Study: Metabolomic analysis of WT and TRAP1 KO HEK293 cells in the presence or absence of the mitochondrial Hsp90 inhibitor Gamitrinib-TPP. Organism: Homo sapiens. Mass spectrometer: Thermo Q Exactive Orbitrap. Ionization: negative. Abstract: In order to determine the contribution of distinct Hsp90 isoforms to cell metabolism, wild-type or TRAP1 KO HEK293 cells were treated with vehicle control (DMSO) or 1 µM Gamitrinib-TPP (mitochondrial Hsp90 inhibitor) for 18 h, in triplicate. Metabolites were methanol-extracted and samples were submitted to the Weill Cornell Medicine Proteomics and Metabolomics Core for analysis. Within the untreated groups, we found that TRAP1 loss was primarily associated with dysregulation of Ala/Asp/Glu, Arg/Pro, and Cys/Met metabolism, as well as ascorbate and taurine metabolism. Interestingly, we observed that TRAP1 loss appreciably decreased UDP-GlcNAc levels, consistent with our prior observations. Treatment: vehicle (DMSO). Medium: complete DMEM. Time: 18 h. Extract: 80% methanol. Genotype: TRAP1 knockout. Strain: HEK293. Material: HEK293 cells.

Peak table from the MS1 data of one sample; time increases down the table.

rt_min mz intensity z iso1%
12.45 267.987 5.6e4 - -
12.45 501.031 5.5e4 - -
12.45 459.021 4.2e4 - -
12.45 393.095 4.1e4 - -
12.45 155.021 3.3e4 - -
12.45 158.989 3.2e4 - -
12.45 140.994 3.1e4 - -
12.47 654.088 3.0e5 1 16
12.47 273.038 2.6e5 1 12
12.47 323.029 1.9e5 - -
12.47 843.155 1.5e5 1 24
12.47 865.137 1.4e5 1 28
12.47 481.031 7.1e4 - -
12.47 403.053 5.7e4 - -
12.47 193.015 4.1e4 - -
12.47 145.087 4.0e4 - -
12.47 260.023 3.8e4 - -
12.47 291.084 3.0e4 - -
12.47 307.997 2.9e4 - -
12.47 182.046 2.8e4 - -
12.49 247.984 1.2e5 - -
12.49 676.073 1.1e5 - -
12.49 210.037 1.0e5 - -
12.49 335.157 9.8e4 - -
12.49 499.042 6.4e4 - -
12.49 201.017 2.8e4 - -
12.49 161.036 2.6e4 - -
12.49 133.992 2.4e4 - -
12.51 380.027 1.3e5 - -
12.51 122.025 1.3e5 - -
12.51 637.064 1.1e5 - -
12.51 504.000 1.1e5 - -
12.51 136.041 6.3e4 - -
12.51 189.040 6.0e4 - -
12.51 138.031 6.0e4 - -
12.51 198.958 5.2e4 - -
12.51 698.056 3.5e4 - -
12.51 169.026 3.2e4 - -
12.51 521.024 3.1e4 - -
12.51 325.034 2.8e4 - -
12.51 448.113 2.6e4 - -
12.51 481.002 2.3e4 - -
12.53 112.004 1.2e5 - -
12.53 465.029 1.1e5 - -
12.53 391.058 9.4e4 - -
12.53 817.125 9.0e4 - -
12.53 116.026 6.9e4 - -
12.53 659.046 6.2e4 - -
12.53 314.003 4.5e4 - -
12.53 351.016 3.7e4 - -
12.53 326.961 3.0e4 - -
12.53 155.035 2.9e4 - -
12.55 314.014 1.9e5 - -
12.55 126.031 1.8e5 - -
12.55 233.078 1.6e5 - -
12.55 839.111 1.3e5 - -
12.55 383.994 1.1e5 - -
12.55 194.013 1.0e5 - -
12.55 179.014 1.0e5 - -
12.55 239.035 9.0e4 - -
12.55 365.983 7.8e4 - -
12.55 294.083 6.7e4 - -
12.55 261.109 6.3e4 - -
12.55 391.021 5.1e4 - -
12.55 201.052 4.7e4 - -
12.55 487.010 4.3e4 - -
12.55 269.995 4.2e4 - -
12.55 183.041 3.9e4 - -
12.57 228.958 3.1e5 - -
12.57 338.989 1.8e5 - -
12.57 307.151 1.6e5 - -
12.57 260.089 1.6e5 - -
12.57 402.923 9.6e4 - -
12.57 193.035 9.3e4 - -
12.57 269.942 9.3e4 - -
12.57 861.092 8.3e4 - -
12.57 325.945 7.8e4 - -
12.57 247.967 7.7e4 - -
12.57 159.030 6.8e4 - -
12.57 326.942 4.9e4 - -
12.57 186.041 4.7e4 - -
12.57 398.956 4.6e4 - -
12.57 195.906 4.6e4 - -
12.57 337.001 4.3e4 - -
12.57 204.051 4.1e4 - -
12.57 327.999 3.9e4 - -
12.57 339.200 3.4e4 - -
12.57 154.995 3.4e4 - -
12.57 164.036 3.2e4 - -
12.57 250.994 3.1e4 - -
12.57 139.040 2.9e4 - -
12.57 156.042 2.9e4 - -
12.57 175.061 2.6e4 - -
12.57 384.912 2.6e4 - -
12.59 342.956 2.3e5 - -
12.59 208.935 1.7e5 - -
12.59 95.976 1.7e5 - -
12.59 420.934 1.3e5 - -
12.59 448.004 1.1e5 - -
12.59 684.061 1.0e5 - -
